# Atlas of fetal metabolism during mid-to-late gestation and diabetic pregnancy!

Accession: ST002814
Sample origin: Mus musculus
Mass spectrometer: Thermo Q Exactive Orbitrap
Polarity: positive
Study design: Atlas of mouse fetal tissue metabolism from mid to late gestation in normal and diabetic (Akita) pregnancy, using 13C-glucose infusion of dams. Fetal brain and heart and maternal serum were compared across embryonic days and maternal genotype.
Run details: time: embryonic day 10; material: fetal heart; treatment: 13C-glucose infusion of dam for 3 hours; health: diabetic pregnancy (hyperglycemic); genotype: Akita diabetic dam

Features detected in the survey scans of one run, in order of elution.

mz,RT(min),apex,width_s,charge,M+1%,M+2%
242.9498,11.93,6.9e3,24,-,-,-
203.1503,11.99,9.1e3,28,-,-,-
186.9614,11.99,8.1e3,14,-,-,-
280.9348,11.99,7.1e3,24,-,-,-
320.9270,11.99,6.0e3,21,-,-,-
212.0640,12.05,5.1e4,28,-,-,-
202.9575,12.05,9.2e3,31,-,-,-
302.9164,12.05,7.2e3,35,-,-,-
193.0017,12.10,8.1e3,133,-,-,-
178.9860,12.10,6.5e3,49,-,-,-
212.0496,12.16,1.9e4,45,-,-,-
230.1971,12.16,1.5e4,45,-,-,-
289.0530,12.22,4.6e4,34,-,-,-
212.0717,12.22,2.9e4,31,-,-,-
266.0783,12.22,1.6e4,38,-,-,-
311.0350,12.22,1.2e4,38,-,-,-
387.0297,12.22,1.2e4,34,-,-,-
235.1172,12.22,1.0e4,538,-,-,-
309.1650,12.22,9.4e3,24,-,-,-
365.0350,12.22,7.8e3,27,-,-,-
331.0520,12.22,7.7e3,24,-,-,-
201.1234,12.22,6.5e3,285,-,-,-
297.1593,12.22,6.0e3,38,-,-,-
147.0927,12.28,2.3e5,24,1,11,-
147.1062,12.28,1.5e5,24,-,-,-
84.0813,12.28,1.1e5,14,-,-,-
315.1578,12.28,9.1e4,31,1,18,-
267.0712,12.28,6.4e4,31,-,-,-
212.0124,12.28,5.2e4,38,-,-,-
147.1369,12.28,5.2e4,24,-,-,-
212.1375,12.28,3.3e4,41,-,-,-
147.0991,12.28,3.0e4,24,-,-,-
174.1124,12.28,2.5e4,584,-,-,-
382.1998,12.28,2.2e4,27,-,-,-
267.0590,12.28,2.1e4,38,-,-,-
423.1819,12.28,2.1e4,24,-,-,-
324.0625,12.28,1.7e4,34,-,-,-
231.0691,12.28,1.6e4,38,-,-,-
353.1464,12.28,1.3e4,20,-,-,-
477.1569,12.28,1.2e4,20,-,-,-
319.0637,12.28,1.1e4,34,-,-,-
369.0555,12.28,1.0e4,31,-,-,-
394.1886,12.28,9.3e3,96,-,-,-
189.0814,12.28,9.2e3,24,-,-,-
331.0016,12.28,7.6e3,246,-,-,-
272.2581,12.28,6.6e3,96,-,-,-
127.0867,12.28,5.7e3,66,-,-,-
293.2178,12.33,4.0e5,17,1,11,-
191.0765,12.33,1.5e5,38,1,6,-
191.1025,12.33,1.4e5,27,1,8,-
315.1996,12.33,8.0e4,17,1,12,-
213.0944,12.33,7.5e4,51,-,-,-
212.1319,12.33,6.2e4,21,-,-,-
129.1023,12.33,5.9e4,24,-,-,-
212.1153,12.33,3.9e4,31,-,-,-
337.1816,12.33,3.8e4,20,-,-,-
185.0684,12.33,3.7e4,24,-,-,-
267.1124,12.33,3.5e4,34,-,-,-
340.1890,12.33,3.3e4,24,-,-,-
212.0781,12.33,3.2e4,38,-,-,-
317.2179,12.33,2.8e4,17,-,-,-
417.1906,12.33,2.7e4,17,-,-,-
207.0917,12.33,2.7e4,34,-,-,-
226.0859,12.33,2.7e4,34,-,-,-
331.1644,12.33,2.5e4,24,-,-,-
209.0748,12.33,2.1e4,41,-,-,-
359.1637,12.33,2.1e4,17,-,-,-
413.1636,12.33,2.1e4,27,-,-,-
212.1217,12.33,2.0e4,34,-,-,-
229.1541,12.33,1.8e4,110,-,-,-
511.1544,12.33,1.8e4,17,-,-,-
337.1692,12.33,1.7e4,20,-,-,-
146.1651,12.33,1.7e4,31,-,-,-
435.1585,12.33,1.6e4,21,-,-,-
413.1762,12.33,1.4e4,17,-,-,-
345.2100,12.33,1.3e4,20,-,-,-
172.1126,12.33,1.3e4,34,-,-,-
273.0679,12.33,1.3e4,27,-,-,-
187.1440,12.33,1.2e4,79,-,-,-
128.0707,12.33,1.2e4,58,-,-,-
289.0407,12.33,1.2e4,41,-,-,-
461.2921,12.33,1.2e4,17,-,-,-
478.1584,12.33,1.1e4,17,-,-,-
385.2436,12.33,1.1e4,20,-,-,-
204.1342,12.33,1.1e4,14,-,-,-
72.0814,12.33,1.1e4,52,-,-,-
177.0546,12.33,1.0e4,418,-,-,-
74.0238,12.33,1.0e4,27,-,-,-
335.1863,12.33,1.0e4,17,-,-,-
279.1010,12.33,9.5e3,58,-,-,-
154.0862,12.33,9.0e3,152,-,-,-
397.0407,12.33,9.0e3,24,-,-,-
153.1273,12.33,7.6e3,439,-,-,-
227.1386,12.33,7.4e3,137,-,-,-
187.1327,12.33,7.4e3,361,-,-,-
212.3414,12.33,6.7e3,65,-,-,-
238.1014,12.33,6.6e3,24,-,-,-
184.1332,12.33,6.6e3,422,-,-,-
194.0938,12.33,6.5e3,27,-,-,-
170.1287,12.33,5.7e3,59,-,-,-
